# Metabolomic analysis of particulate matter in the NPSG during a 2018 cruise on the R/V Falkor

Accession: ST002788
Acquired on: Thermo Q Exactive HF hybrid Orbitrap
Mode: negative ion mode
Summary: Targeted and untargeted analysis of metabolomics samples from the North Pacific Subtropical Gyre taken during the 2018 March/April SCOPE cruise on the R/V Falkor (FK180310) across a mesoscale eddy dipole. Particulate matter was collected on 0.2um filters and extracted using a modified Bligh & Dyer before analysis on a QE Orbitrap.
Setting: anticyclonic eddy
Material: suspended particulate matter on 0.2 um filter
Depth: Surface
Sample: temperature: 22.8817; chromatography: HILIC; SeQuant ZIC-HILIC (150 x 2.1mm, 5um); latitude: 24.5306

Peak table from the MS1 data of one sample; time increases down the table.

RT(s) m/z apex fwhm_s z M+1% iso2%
1013 150.959 1.4e5 25 - - -
1013 219.087 1.1e5 13 - - -
1013 134.960 9.5e4 21 - - -
1014 110.043 1.3e5 18 - - -
1015 80.011 1.3e5 15 - - -
1015 149.994 1.2e5 9 - - -
1016 60.974 1.9e5 16 - - -
1016 192.972 1.8e5 179 - - -
1016 61.004 1.3e5 9 - - -
1018 118.040 8.0e5 4 - - -
1018 82.029 7.4e5 4 - - -
1018 105.045 7.4e5 4 - - -
1018 157.051 7.3e5 4 - - -
1018 120.056 7.1e5 4 - - -
1018 130.040 7.1e5 5 - - -
1018 163.062 6.7e5 4 - - -
1018 159.067 5.8e5 5 - - -
1018 171.067 5.7e5 4 - - -
1018 107.024 5.6e5 8 - - -
1018 150.066 5.6e5 4 - - -
1018 133.051 5.3e5 8 - - -
1018 175.062 4.9e5 4 - - -
1018 121.040 4.7e5 4 - - -
1018 147.067 4.7e5 5 - - -
1018 93.008 4.3e5 4 - - -
1018 98.024 4.1e5 5 - - -
1018 95.024 4.1e5 4 - - -
1018 82.040 3.9e5 5 - - -
1018 108.019 3.8e5 4 - - -
1018 189.078 3.4e5 5 - - -
1018 149.046 3.3e5 8 - - -
1018 172.062 3.2e5 4 - - -
1018 144.056 3.1e5 4 - - -
1018 173.046 3.0e5 7 - - -
1018 177.077 2.9e5 4 - - -
1018 119.024 2.9e5 16 - - -
1018 202.073 2.9e5 5 - - -
1018 187.062 2.8e5 4 - - -
1018 133.040 2.7e5 7 - - -
1018 205.072 2.7e5 15 - - -
1018 98.966 2.7e5 27 - - -
1018 198.078 2.6e5 21 - - -
1018 94.913 2.5e5 6 - - -
1018 135.055 2.4e5 7 - - -
1018 61.036 2.3e5 24 - - -
1018 96.911 2.2e5 6 - - -
1018 216.089 2.1e5 4 - - -
1018 116.024 2.0e5 19 - - -
1018 127.050 1.9e5 18 - - -
1018 96.056 1.9e5 7 - - -
1018 89.013 1.8e5 14 - - -
1018 61.010 1.6e5 12 - - -
1018 113.034 1.6e5 8 - - -
1018 191.057 1.6e5 36 - - -
1018 100.039 1.4e5 23 - - -
1018 108.056 1.4e5 14 - - -
1018 164.082 1.3e5 5 - - -
1018 76.987 1.2e5 5 - - -
1018 198.955 1.0e5 17 - - -
1018 160.062 8.7e4 5 - - -
1020 107.036 5.4e5 8 - - -
1021 60.870 4.8e5 16 - - -
1021 194.930 1.5e5 14 - - -
1021 249.970 1.4e5 80 - - -
1023 243.124 9.3e4 6 - - -
1023 60.983 5.8e5 16 - - -
1023 85.028 1.4e5 37 - - -
1024 227.323 1.3e5 4 - - -
1024 259.119 1.0e5 11 - - -
1025 61.001 6.1e5 5 - - -
1025 157.051 5.1e5 4 - - -
1025 171.067 4.9e5 4 - - -
1025 160.051 2.7e5 16 - - -
1025 201.077 1.2e5 22 - - -
1025 178.062 1.2e5 5 - - -
1026 94.963 1.3e5 37 - - -
1027 171.138 1.1e5 5 - - -
1029 60.974 1.6e5 32 - - -
1029 213.073 1.1e5 6 - - -
1029 256.947 9.6e4 16 - - -
1030 157.015 1.2e5 13 - - -
1031 142.962 9.5e4 14 - - -
1032 61.004 1.7e5 26 - - -
1034 61.009 1.8e5 63 - - -
1034 110.043 1.1e5 18 - - -
1034 60.870 5.4e5 8 - - -
1034 164.046 1.3e5 26 - - -
1034 95.979 1.3e5 9 - - -
1034 134.960 9.0e4 25 - - -
1035 61.027 1.5e5 7 - - -
1037 140.965 7.3e5 52 - - -
1037 61.017 5.0e5 9 - - -
1037 118.941 3.4e5 7 - - -
1037 80.964 3.1e5 10 - - -
1037 180.957 2.0e5 13 - - -
1037 80.011 1.8e5 8 - - -
1037 135.982 1.1e5 8 - - -
1037 89.023 9.7e4 7 - - -
1038 60.967 4.7e5 15 - - -
1038 185.082 1.5e5 50 - - -
1038 194.930 9.4e4 5 - - -
1039 122.035 6.7e5 13 - - -
1039 131.035 5.3e5 8 - - -
1039 123.055 4.7e5 13 - - -
1039 175.062 3.8e5 13 - - -
1039 157.051 3.8e5 13 - - -
1039 111.055 3.0e5 15 - - -
1039 206.952 2.4e5 34 - - -
1039 161.046 1.8e5 18 - - -
1039 113.035 1.6e5 14 - - -
1039 108.038 1.3e5 11 - - -
1039 134.071 1.3e5 33 - - -
1039 152.046 1.2e5 14 - - -
1039 191.057 1.2e5 7 - - -
1039 123.019 1.0e5 8 - - -
1040 148.961 6.6e5 241 1 12 -
1040 135.055 1.3e5 24 - - -
1040 76.003 1.2e5 7 - - -
1041 135.970 1.8e5 15 - - -
1041 213.073 1.1e5 24 - - -
1041 259.119 9.3e4 12 - - -
1042 178.062 1.1e5 8 - - -
1042 107.037 1.1e5 5 - - -
1042 128.034 9.0e4 9 - - -
1043 66.009 5.7e5 11 - - -
1043 65.997 5.7e5 8 - - -
1043 107.024 5.3e5 11 - - -
1043 69.008 2.7e5 9 - - -
1043 97.040 2.6e5 15 - - -
1043 96.008 2.0e5 25 - - -
1043 94.004 1.8e5 10 - - -
1043 150.030 1.6e5 26 - - -
1043 135.030 1.5e5 19 - - -
1043 94.029 1.5e5 18 - - -
1043 210.078 9.9e4 20 - - -
1047 61.027 2.4e5 16 - - -
1047 95.979 1.2e5 7 - - -
1047 256.947 1.0e5 9 - - -
1047 98.966 2.6e5 42 - - -
1047 173.082 1.8e5 26 - - -
1047 202.073 1.7e5 30 - - -
1047 142.040 1.2e5 8 - - -
1047 179.057 1.2e5 18 - - -
1047 89.013 1.1e5 11 - - -
1048 60.967 5.6e5 5 - - -
1048 118.040 5.1e5 12 - - -
1048 60.957 2.8e5 47 - - -
1048 189.078 2.7e5 15 - - -
1048 61.010 1.8e5 7 - - -
1048 172.062 1.6e5 40 - - -
1048 203.093 1.4e5 28 - - -
1048 219.088 1.3e5 9 - - -
1048 133.059 9.1e4 32 - - -
1049 105.959 1.7e5 26 - - -
1049 108.056 1.2e5 18 - - -
1049 143.070 1.1e5 9 - - -
1049 127.050 1.1e5 17 - - -
1049 160.062 8.8e4 11 - - -
1050 97.065 1.1e5 8 - - -
1050 149.962 8.7e4 5 - - -
1052 117.018 8.7e4 9 - - -
1053 136.051 8.1e5 12 - - -
1053 148.051 6.8e5 26 - - -
1053 110.035 4.5e5 8 - - -
1053 82.040 4.5e5 8 - - -
1053 108.019 3.9e5 9 - - -
1053 125.035 3.2e5 9 - - -
1053 96.911 2.6e5 9 - - -
1053 152.046 2.2e5 6 - - -
1053 69.008 2.1e5 6 - - -
1053 140.046 1.7e5 11 - - -
1053 84.008 1.6e5 50 - - -
1053 96.056 1.6e5 23 - - -
1053 139.050 1.5e5 24 - - -
1053 120.019 1.4e5 17 - - -
1053 191.057 1.3e5 12 - - -
1053 135.067 1.1e5 10 - - -
1053 104.024 1.1e5 8 - - -
1053 84.019 1.0e5 6 - - -
1053 174.940 9.6e4 12 - - -
1053 108.039 9.3e4 7 - - -
1054 190.974 3.9e5 203 - - -
1054 93.008 3.1e5 6 - - -
1054 116.024 1.6e5 22 - - -
1054 113.034 1.5e5 12 - - -
1054 193.073 1.5e5 12 - - -
1054 138.030 1.4e5 22 - - -
1054 87.019 1.2e5 6 - - -
1056 94.963 1.1e5 42 - - -
1056 157.015 1.1e5 6 - - -
1058 61.001 7.9e5 7 - - -
1058 60.967 5.1e5 5 - - -
1058 125.899 1.1e5 25 - - -
1058 97.065 9.7e4 9 - - -
1058 259.119 9.0e4 11 - - -
1059 101.023 1.6e5 52 - - -
1059 171.138 1.0e5 7 - - -
1061 60.974 1.6e5 20 - - -
1062 60.869 5.2e5 7 - - -
1063 143.070 9.0e4 10 - - -
1064 60.967 6.4e5 9 - - -
1065 166.054 1.3e5 20 - - -
1065 164.046 1.3e5 10 - - -
1065 60.978 1.3e5 21 - - -
1067 61.027 2.3e5 23 - - -
1067 191.975 1.4e5 125 - - -
1067 89.023 1.2e5 38 - - -
1068 259.119 1.2e5 13 - - -
1069 76.969 2.6e5 35 - - -
1070 60.982 7.2e5 7 - - -
1070 133.984 5.1e5 156 - - -
1070 113.034 2.1e5 5 - - -
1070 96.055 1.6e5 7 - - -
1070 256.947 1.3e5 82 - - -
1070 150.030 1.3e5 11 - - -
1074 102.988 3.4e5 17 - - -
1074 61.027 2.6e5 20 - - -
1075 227.323 1.9e5 8 - - -
1075 101.023 9.4e4 8 - - -
1077 61.004 1.5e5 16 - - -
1077 155.999 1.3e5 24 - - -
1077 171.138 1.3e5 8 - - -
1079 117.019 1.1e5 10 - - -
1080 61.010 1.5e5 38 - - -
1080 95.979 1.1e5 16 - - -
1080 135.982 9.4e4 9 - - -
1080 85.028 1.0e5 13 - - -
1081 61.017 4.3e5 26 - - -
1081 346.872 1.3e5 11 - - -
1082 213.073 1.1e5 22 - - -
1083 107.024 7.2e5 4 - - -
1083 81.045 7.1e5 9 - - -
1083 110.035 6.7e5 4 - - -
1083 123.055 6.6e5 5 - - -
1083 150.066 6.5e5 8 - - -
1083 175.062 6.5e5 5 - - -
1083 95.024 6.3e5 4 - - -
1083 133.051 5.7e5 5 - - -
1083 159.067 5.7e5 5 - - -
1083 86.024 5.6e5 4 - - -
1083 82.040 5.6e5 4 - - -
1083 124.051 5.3e5 4 - - -
1083 93.008 5.2e5 4 - - -
1083 108.019 4.8e5 4 - - -
1083 121.040 4.8e5 4 - - -
1083 98.024 4.7e5 5 - - -
1083 125.035 4.5e5 4 - - -
1083 111.055 4.2e5 4 - - -
1083 186.078 4.0e5 8 - - -
1083 99.019 4.0e5 4 - - -
1083 149.046 4.0e5 4 - - -
1083 111.019 3.9e5 5 - - -
1083 138.066 3.8e5 9 - - -
1083 97.040 3.6e5 8 - - -
1083 152.046 3.4e5 5 - - -
1083 137.035 3.2e5 6 - - -
1083 119.024 3.2e5 6 - - -
1083 166.061 3.1e5 6 - - -
1083 116.024 3.0e5 6 - - -
1083 173.082 2.8e5 7 - - -
1083 202.073 2.7e5 18 - - -
1083 133.040 2.7e5 27 - - -
1083 146.071 2.7e5 21 - - -
1083 150.030 2.4e5 5 - - -
1083 113.035 2.4e5 10 - - -
1083 120.019 2.4e5 8 - - -
1083 172.062 2.3e5 15 - - -
1083 123.019 2.0e5 13 - - -
1083 138.030 2.0e5 24 - - -
1083 201.078 1.9e5 19 - - -
1083 89.013 1.9e5 6 - - -
1083 165.077 1.8e5 15 - - -
1083 96.056 1.8e5 26 - - -
1083 119.060 1.8e5 10 - - -
1083 191.093 1.8e5 6 - - -
1083 108.056 1.8e5 26 - - -
1083 184.062 1.7e5 32 - - -
1083 164.082 1.7e5 7 - - -
1083 203.093 1.7e5 34 - - -
1083 156.056 1.6e5 12 - - -
1083 179.057 1.6e5 17 - - -
1083 185.082 1.6e5 48 - - -
1083 100.039 1.5e5 58 - - -
1083 216.089 1.5e5 14 - - -
1083 174.066 1.5e5 7 - - -
1083 127.050 1.3e5 10 - - -
1083 139.050 1.3e5 9 - - -
1083 134.960 1.3e5 23 - - -
1084 60.870 5.3e5 32 - - -
1084 61.027 2.2e5 6 - - -
1084 128.034 1.2e5 35 - - -
1084 171.138 1.1e5 11 - - -
1086 149.962 1.1e5 27 - - -
1088 91.021 2.2e5 32 - - -
1089 227.322 1.7e5 17 - - -
1089 157.015 1.2e5 24 - - -
1090 60.980 1.4e5 8 - - -
1090 228.089 1.3e5 28 - - -
1090 215.092 1.2e5 62 - - -
1090 198.956 1.1e5 10 - - -
1091 113.034 1.8e5 5 - - -
1091 96.008 1.7e5 17 - - -
1091 164.082 9.1e4 6 - - -
1091 174.974 8.6e4 17 - - -
1091 127.039 1.2e5 67 - - -
1092 96.969 6.0e5 85 - - -
1092 90.009 3.4e5 6 - - -
1092 161.046 2.2e5 7 - - -
1092 69.008 2.1e5 9 - - -
1092 110.043 1.3e5 6 - - -
1092 101.023 1.1e5 23 - - -
1093 131.035 6.8e5 7 - - -
1093 105.045 6.8e5 8 - - -
1093 157.051 4.9e5 4 - - -
1093 147.067 3.5e5 7 - - -
1093 189.078 3.4e5 14 - - -
1093 177.077 3.2e5 10 - - -
1093 144.056 2.6e5 4 - - -
1093 161.082 1.9e5 5 - - -
1093 135.055 1.8e5 5 - - -
1093 94.029 1.6e5 18 - - -
1093 188.057 1.3e5 16 - - -
1093 193.073 1.3e5 6 - - -
1094 259.119 1.2e5 14 - - -
1094 98.955 1.1e5 21 - - -
1096 142.962 1.3e5 18 - - -
1097 166.054 1.1e5 6 - - -
1098 60.974 1.8e5 40 - - -
1098 190.073 1.8e5 26 - - -
1098 89.013 1.5e5 6 - - -
1098 85.028 1.0e5 6 - - -
1099 227.324 1.9e5 25 - - -
1099 61.009 1.7e5 31 - - -
1099 61.006 1.5e5 9 - - -
1099 183.067 1.2e5 5 - - -
1099 125.899 1.0e5 20 - - -
1099 129.091 8.5e4 9 - - -
1101 135.030 1.4e5 7 - - -
1101 147.030 1.1e5 26 - - -
1101 171.138 8.6e4 9 - - -
1101 272.925 8.6e4 7 - - -
1102 60.870 5.6e5 12 - - -
1102 227.322 1.9e5 6 - - -
1102 117.019 1.2e5 17 - - -
1102 174.067 1.3e5 14 - - -
1103 137.940 1.1e5 19 - - -
1105 135.970 1.2e5 8 - - -
1106 94.963 1.1e5 31 - - -
1107 60.974 1.7e5 23 - - -
1107 157.015 1.1e5 10 - - -
1108 257.922 9.1e4 7 - - -
1109 60.957 2.9e5 27 - - -
1109 85.028 9.4e4 6 - - -
1110 110.035 4.6e5 4 - - -
1110 108.056 1.7e5 40 - - -
1110 135.030 1.5e5 15 - - -
1112 60.869 6.5e5 5 - - -
1112 134.960 1.0e5 13 - - -
1112 143.070 9.6e4 20 - - -
1113 216.089 1.5e5 26 - - -
1113 123.019 1.5e5 23 - - -
1114 61.036 2.6e5 49 - - -
1116 60.967 6.0e5 7 - - -
1116 60.869 4.6e5 5 - - -
1116 174.940 1.1e5 18 - - -
1117 149.962 1.0e5 5 - - -
1118 80.964 3.4e5 26 - - -
1118 173.977 9.2e4 9 - - -
1119 164.046 2.8e5 5 - - -
1119 121.028 1.6e5 27 - - -
1119 100.039 1.3e5 27 - - -
1119 277.130 1.1e5 17 - - -
1120 96.008 2.3e5 18 - - -
1120 101.034 1.7e5 153 - - -
1120 110.043 1.3e5 30 - - -
1120 96.056 1.3e5 8 - - -
1120 164.082 9.5e4 10 - - -
1121 60.974 1.8e5 28 - - -
1121 346.872 1.8e5 10 - - -
1122 61.002 4.6e5 15 - - -
1122 61.027 2.5e5 38 - - -
1122 101.023 1.6e5 11 - - -
1122 89.023 1.2e5 29 - - -
1122 348.869 8.7e4 17 - - -
1123 85.028 1.1e5 40 - - -
1123 227.324 2.0e5 8 - - -
1123 139.050 1.5e5 25 - - -
1123 105.959 1.2e5 19 - - -
1123 151.062 9.7e4 22 - - -
1124 149.962 1.1e5 22 - - -
1126 80.916 2.7e5 64 - - -
1126 60.957 2.6e5 40 - - -
1126 191.057 1.2e5 16 - - -
1127 339.904 1.2e5 27 - - -
1127 92.959 1.2e5 30 - - -
1127 114.985 9.9e4 7 - - -
1128 135.970 1.2e5 44 - - -
1129 156.056 9.4e4 14 - - -
1130 125.899 1.4e5 10 - - -
1130 215.092 1.0e5 14 - - -
